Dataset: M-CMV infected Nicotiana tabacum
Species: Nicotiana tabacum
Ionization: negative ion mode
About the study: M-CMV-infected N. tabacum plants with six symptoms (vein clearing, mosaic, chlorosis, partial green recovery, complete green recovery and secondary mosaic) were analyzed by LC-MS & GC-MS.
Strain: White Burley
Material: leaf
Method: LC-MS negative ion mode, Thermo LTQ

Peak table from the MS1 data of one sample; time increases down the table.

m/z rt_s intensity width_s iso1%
287.4 314 1.3e3 4 -
670.7 314 8.2e2 3 -
770.6 314 8.1e2 4 -
732.8 314 7.0e2 3 -
464.4 314 7.0e2 2 -
886.9 314 4.1e3 3 -
369.4 314 2.4e3 3 -
411.5 314 1.3e3 3 -
740.6 314 8.9e2 3 -
551.1 315 5.2e3 2 -
643.1 315 5.0e3 2 15
596.4 315 3.5e3 2 52
657.3 315 3.5e3 2 -
537.3 315 3.3e3 2 -
726.7 315 3.1e3 2 -
221.3 315 2.7e3 2 -
684.0 315 2.5e3 2 65
211.2 315 2.3e3 10 -
363.1 315 1.9e3 6 -
695.4 315 1.4e3 4 -
741.4 315 1.4e3 2 -
509.2 315 1.2e3 4 -
231.2 315 1.1e3 14 -
860.4 315 9.8e2 5 -
738.7 315 7.3e2 4 -
890.3 315 7.2e2 4 -
304.4 315 6.7e2 6 -
575.1 315 6.3e2 4 -
667.4 315 2.6e3 3 -
465.1 315 1.6e3 6 -
649.7 315 1.0e3 3 -
499.7 315 9.8e2 3 -
876.5 315 9.2e2 4 -
449.4 315 8.4e2 5 -
140.2 315 7.1e2 14 -
524.5 315 6.5e2 5 -
328.6 316 1.9e3 4 -
529.1 316 1.4e3 5 53
611.6 316 1.3e3 4 -
821.6 316 9.6e2 5 -
